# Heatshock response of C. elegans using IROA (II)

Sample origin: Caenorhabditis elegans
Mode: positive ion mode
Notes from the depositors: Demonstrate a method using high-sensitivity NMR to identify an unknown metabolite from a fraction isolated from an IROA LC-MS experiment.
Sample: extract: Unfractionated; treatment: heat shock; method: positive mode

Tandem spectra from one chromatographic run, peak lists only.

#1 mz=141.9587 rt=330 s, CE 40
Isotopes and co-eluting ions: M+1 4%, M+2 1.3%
m/z | Intensität
56.9650 | 5
61.0075 | 6
70.0126 | 44
72.9371 | 2
79.0178 | 100
88.0231 | 24
100.0413 | 9
109.0466 | 2
120.0235 | 5

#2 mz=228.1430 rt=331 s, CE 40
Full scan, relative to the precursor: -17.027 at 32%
m/z | Intensität
90.0460 | 6
140.1075 | 9
141.1109 | 12
152.1025 | 2
153.0744 | 2
153.1065 | 2
167.0992 | 13
167.1184 | 3
168.1025 | 59
168.1216 | 9
169.1058 | 100
169.1247 | 14
180.0935 | 5
181.0968 | 7
211.1162 | 4
212.1197 | 15
213.1230 | 22

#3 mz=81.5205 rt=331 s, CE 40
m/z | Intensität
53.0026 | 72
55.0545 | 97
56.9651 | 71
71.0292 | 78
79.0543 | 100

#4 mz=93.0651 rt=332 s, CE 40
m/z | Intensität
62.0240 | 13
71.0292 | 100
75.0909 | 4
76.0943 | 13
80.0344 | 13
82.0138 | 2
91.0540 | 3
93.0650 | 4

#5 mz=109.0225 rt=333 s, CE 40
m/z | Intensität
77.9988 | 18
86.0064 | 6
87.0040 | 100
96.0093 | 11

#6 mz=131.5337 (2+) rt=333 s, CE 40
m/z | Intensität
72.9371 | 3
77.9987 | 17
84.0444 | 3
86.0063 | 3
86.0787 | 2
86.0964 | 12
86.5056 | 5
87.0040 | 100
87.0997 | 3
87.5055 | 6
88.0041 | 19
89.0019 | 10
89.5069 | 5
96.0093 | 8
97.0095 | 9
98.0073 | 4
98.5120 | 21
99.5122 | 11
100.5100 | 5
108.0275 | 3
113.9637 | 24
115.9639 | 2
133.9746 | 3
154.9901 | 3

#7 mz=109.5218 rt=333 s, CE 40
m/z | Intensität
77.9987 | 18
86.0064 | 5
87.0040 | 100
88.0042 | 6
96.0093 | 10
97.0095 | 3

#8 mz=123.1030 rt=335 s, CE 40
m/z | Intensität
56.9651 | 24
61.0075 | 5
70.0126 | 41
76.0943 | 2
79.0179 | 100
81.0143 | 3
88.0231 | 41
100.0413 | 4
109.0466 | 2
123.1030 | 6

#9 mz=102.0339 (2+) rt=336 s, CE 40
m/z | Intensität
56.9651 | 48
58.0290 | 2
58.5049 | 22
59.0607 | 7
60.0447 | 8
61.0076 | 2
67.5100 | 20
69.0336 | 2
70.0127 | 13
76.5152 | 8
79.0179 | 35
79.5196 | 2
88.0232 | 15
100.0757 | 100

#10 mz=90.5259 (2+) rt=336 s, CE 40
m/z | Intensität
56.9651 | 100
58.5048 | 41
67.5100 | 66
70.0128 | 2
71.0686 | 9
72.0443 | 9
72.0808 | 53
73.0839 | 4
74.0872 | 11
75.0909 | 6
76.5150 | 15
77.2022 | 2
79.0178 | 15
87.0041 | 11
88.0230 | 2
92.0618 | 3
108.9581 | 3
112.6226 | 2
113.9637 | 14
117.0225 | 3
148.0236 | 2

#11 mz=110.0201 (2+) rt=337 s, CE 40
m/z | Intensität
77.9988 | 16
86.0064 | 6
86.5056 | 4
87.0041 | 100
87.5057 | 5
88.0041 | 6
88.5031 | 4
96.0094 | 11
97.0095 | 3
98.5121 | 3
113.9637 | 32
131.9743 | 10

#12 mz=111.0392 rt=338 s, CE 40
m/z | Intensität
77.9988 | 20
79.0179 | 2
86.0065 | 3
87.0041 | 100
88.0041 | 5
89.0019 | 3
96.0093 | 10
97.0096 | 3
108.0275 | 2
109.1238 | 2

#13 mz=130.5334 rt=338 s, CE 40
m/z | Intensität
72.9371 | 3
77.9988 | 18
84.0444 | 3
84.0808 | 2
86.0064 | 5
86.0965 | 8
87.0041 | 100
88.0042 | 17
89.0020 | 2
96.0094 | 7
97.0096 | 8
108.0276 | 3
113.9637 | 23
115.9640 | 2

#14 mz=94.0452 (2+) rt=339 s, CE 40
m/z | Intensität
50.5160 | 3
59.5214 | 11
62.0240 | 9
67.0544 | 18
68.5265 | 3
71.0291 | 100
71.5297 | 14
72.0279 | 14
75.0908 | 3
76.0942 | 13
80.0344 | 18
80.5350 | 3
81.0331 | 4
82.0137 | 2
82.5371 | 4
91.0544 | 3
92.0526 | 6
100.0244 | 2

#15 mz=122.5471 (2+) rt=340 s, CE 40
m/z | Intensität
56.9651 | 23
58.5048 | 12
61.0075 | 5
67.5100 | 14
70.0126 | 40
74.0786 | 3
76.0942 | 2
76.5152 | 4
79.0179 | 100
79.5197 | 5
88.0231 | 39
90.5259 | 3
100.0413 | 5
109.0466 | 2
124.0869 | 3

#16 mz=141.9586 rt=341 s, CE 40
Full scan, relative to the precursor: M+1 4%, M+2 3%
m/z | Intensität
56.9651 | 5
61.0075 | 4
70.0127 | 36
72.9372 | 2
79.0179 | 100
88.0232 | 35
95.0856 | 2
100.0414 | 8
109.0467 | 3
120.0236 | 4

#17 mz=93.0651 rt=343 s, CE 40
m/z | Intensität
62.0240 | 9
71.0292 | 100
75.0910 | 5
76.0942 | 18
80.0344 | 21
91.0540 | 5
93.0650 | 4

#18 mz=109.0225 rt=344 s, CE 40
m/z | Intensität
67.0543 | 3
77.9987 | 16
86.0063 | 6
87.0040 | 100
96.0093 | 10

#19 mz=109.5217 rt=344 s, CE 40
m/z | Intensität
77.9988 | 15
86.0063 | 4
87.0040 | 100
88.0042 | 6
96.0093 | 11
97.0096 | 2

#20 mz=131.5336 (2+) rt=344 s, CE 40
m/z | Intensität
72.9370 | 3
77.9987 | 16
84.0444 | 3
86.0063 | 3
86.0964 | 12
86.5055 | 5
87.0040 | 100
87.0992 | 2
87.5054 | 6
88.0041 | 21
89.0019 | 9
89.5069 | 4
96.0093 | 7
97.0095 | 9
98.0074 | 4
98.5120 | 20
99.5122 | 11
100.5099 | 5
108.0274 | 3
113.9636 | 22
115.9639 | 3
133.9745 | 3
154.9901 | 3

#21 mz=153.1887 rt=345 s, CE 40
m/z | Intensität
67.0543 | 5
70.9418 | 4
71.9402 | 3
72.9371 | 62
75.0908 | 7
76.0942 | 38
78.1018 | 3
81.0699 | 3
87.0040 | 4
87.0544 | 4
88.0041 | 15
88.0577 | 14
88.0941 | 2
89.0018 | 6
89.0975 | 10
90.9476 | 15
93.0698 | 2
95.0855 | 9
97.0095 | 6
97.0647 | 3
98.0073 | 2
106.0684 | 4
107.0855 | 3
109.1012 | 4
111.9683 | 5
112.9667 | 3
113.9636 | 100
115.9638 | 2
118.1322 | 3
119.1356 | 7
123.0804 | 2
131.9742 | 16
135.0664 | 3
136.1062 | 2
136.1621 | 4
153.1885 | 2

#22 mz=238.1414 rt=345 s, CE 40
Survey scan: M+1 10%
m/z | Intensität
59.0494 | 11
67.0544 | 6
72.0807 | 8
81.0700 | 9
83.9297 | 7
84.9596 | 5
85.0645 | 9
89.0596 | 15
91.0541 | 6
93.0699 | 7
95.0855 | 11
97.0648 | 6
103.0754 | 6
105.0335 | 12
105.0698 | 6
107.0854 | 7
109.0645 | 6
109.1011 | 5
117.9351 | 6
118.9429 | 8
119.0853 | 6
119.9509 | 7
121.0645 | 6
125.9642 | 16
131.9509 | 9
137.0957 | 6
139.9632 | 6
149.0235 | 13
149.9612 | 5
154.9673 | 5
171.0133 | 5
172.9771 | 9
179.1071 | 5
193.0498 | 13
221.1150 | 5
238.1411 | 100

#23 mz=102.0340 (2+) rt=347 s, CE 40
m/z | Intensität
56.9651 | 41
58.0291 | 4
58.5048 | 19
59.0607 | 5
60.0446 | 9
61.0399 | 3
67.5100 | 17
69.0335 | 2
70.0126 | 14
76.5151 | 6
79.0179 | 31
88.0232 | 12
100.0756 | 100

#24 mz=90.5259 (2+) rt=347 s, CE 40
m/z | Intensität
51.1702 | 2
56.9651 | 100
58.5048 | 53
67.5099 | 62
70.0127 | 4
71.0686 | 6
72.0444 | 8
72.0808 | 85
73.0468 | 6
73.0840 | 18
74.0871 | 15
75.0907 | 15
76.5151 | 24
79.0178 | 8
87.0040 | 5
88.0230 | 12
92.0618 | 4
98.9692 | 3
113.9634 | 16
133.6677 | 3

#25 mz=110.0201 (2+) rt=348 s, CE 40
m/z | Intensität
77.9988 | 16
79.0180 | 2
86.0064 | 4
86.5056 | 4
87.0040 | 100
87.5058 | 5
88.0041 | 6
88.5030 | 3
96.0093 | 9
97.0096 | 2
98.5121 | 3
113.9637 | 35
131.9742 | 12

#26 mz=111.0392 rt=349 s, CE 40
m/z | Intensität
77.9987 | 16
86.0064 | 2
87.0040 | 100
88.0041 | 7
89.0018 | 2
96.0093 | 10
97.0094 | 2
108.0275 | 2
109.1239 | 2

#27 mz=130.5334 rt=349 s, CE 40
m/z | Intensität
72.9370 | 2
77.9987 | 17
83.0855 | 2
84.0444 | 3
84.0807 | 2
86.0063 | 5
86.0964 | 8
87.0040 | 100
88.0041 | 18
89.0018 | 2
96.0093 | 6
97.0095 | 7
108.0275 | 3
113.9636 | 22
115.9639 | 2

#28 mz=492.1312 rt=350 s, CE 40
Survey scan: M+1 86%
m/z | Intensität
69.0699 | 9
70.0733 | 2
97.0283 | 3
98.9841 | 5
182.0493 | 100
183.0527 | 29
194.0493 | 24
195.0527 | 9
250.1117 | 33
251.1149 | 20
252.1193 | 3

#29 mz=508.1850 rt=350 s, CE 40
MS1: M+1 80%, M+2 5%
m/z | Intensität
73.0833 | 2
74.0866 | 11
86.0963 | 2
98.9841 | 4
102.0451 | 2
186.0628 | 3
187.0661 | 28
188.0694 | 100
189.0650 | 3
190.0652 | 3
200.0694 | 7
201.0728 | 22
259.1422 | 3
260.1454 | 15
261.1487 | 29

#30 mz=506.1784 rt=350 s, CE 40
m/z | Intensität
73.0833 | 5
74.0866 | 10
86.0963 | 4
91.1131 | 2
98.9841 | 5
186.0628 | 10
187.0661 | 57
188.0694 | 100
199.0661 | 3
200.0694 | 16
201.0727 | 22
259.1420 | 10
260.1453 | 29
261.1486 | 22

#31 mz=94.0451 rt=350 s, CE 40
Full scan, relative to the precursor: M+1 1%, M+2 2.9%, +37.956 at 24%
m/z | Intensität
62.0240 | 8
67.0544 | 13
71.0292 | 100
72.0279 | 19
75.0909 | 4
76.0943 | 17
80.0344 | 19
81.0331 | 4
82.0138 | 2
91.0543 | 2
92.0527 | 8

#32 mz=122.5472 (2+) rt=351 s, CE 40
m/z | Intensität
56.9651 | 26
58.5048 | 16
61.0075 | 9
67.5100 | 12
70.0126 | 62
70.5143 | 2
74.0786 | 3
76.0943 | 3
76.5151 | 3
79.0179 | 100
79.5197 | 5
88.0231 | 27
90.5259 | 2
100.0413 | 5
124.0870 | 3

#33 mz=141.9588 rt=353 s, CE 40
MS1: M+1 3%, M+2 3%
m/z | Intensität
56.9651 | 6
61.0074 | 4
70.0126 | 36
79.0178 | 100
88.0231 | 35
97.1012 | 2
100.0413 | 8
109.0466 | 3
120.0235 | 4

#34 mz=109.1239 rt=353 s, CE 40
m/z | Intensität
77.9987 | 15
86.0064 | 6
87.0040 | 100
88.0042 | 2
96.0093 | 10
109.1236 | 4

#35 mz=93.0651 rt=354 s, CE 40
m/z | Intensität
51.0577 | 2
62.0240 | 8
71.0291 | 100
72.0278 | 2
75.0908 | 5
76.0942 | 17
80.0343 | 21
82.0138 | 2
91.0538 | 5
93.0649 | 5

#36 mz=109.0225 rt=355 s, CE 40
m/z | Intensität
77.9987 | 16
86.0063 | 5
87.0040 | 100
96.0093 | 10

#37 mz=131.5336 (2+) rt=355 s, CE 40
m/z | Intensität
72.9371 | 3
77.9987 | 16
84.0444 | 3
86.0063 | 3
86.0786 | 2
86.0964 | 11
86.5055 | 5
87.0040 | 100
87.0997 | 3
87.5055 | 5
88.0041 | 20
89.0019 | 8
89.5068 | 4
96.0093 | 8
97.0095 | 9
98.0073 | 4
98.5120 | 21
99.5122 | 11
100.5099 | 5
108.0275 | 3
113.9636 | 22
115.9640 | 3
133.1005 | 2
133.9745 | 2
154.9899 | 3

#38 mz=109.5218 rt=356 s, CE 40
m/z | Intensität
77.9988 | 17
86.0064 | 6
87.0041 | 100
88.0042 | 6
96.0093 | 10
97.0096 | 2

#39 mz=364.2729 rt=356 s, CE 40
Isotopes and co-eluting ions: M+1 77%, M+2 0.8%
m/z | Intensität
61.0754 | 6
72.0808 | 5
74.0785 | 3
76.0304 | 6
76.0942 | 3
86.0965 | 7
87.0545 | 9
88.0578 | 28
89.0701 | 3
89.0975 | 4
90.0735 | 11
90.1099 | 6
91.1132 | 25
136.1064 | 10
138.0919 | 6
139.0954 | 15
143.0317 | 5
148.1621 | 7
149.1655 | 15
152.1080 | 4
153.1110 | 26
154.1143 | 54
176.1573 | 3
177.1604 | 14
178.1637 | 23
180.0937 | 6
181.0970 | 10
197.1565 | 20
198.1599 | 72
199.1632 | 100
219.1744 | 21
220.1775 | 3
223.1659 | 7
224.1692 | 29
225.1724 | 50
244.0941 | 3

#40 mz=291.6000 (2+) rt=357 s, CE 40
m/z | Intensität
83.0491 | 35
84.0525 | 10
92.0495 | 9
93.0529 | 3
97.0285 | 6
101.0598 | 5
120.0444 | 100
121.0478 | 39
121.0647 | 29
122.0510 | 7
122.0599 | 4
122.0683 | 13
123.0716 | 3
138.0914 | 3
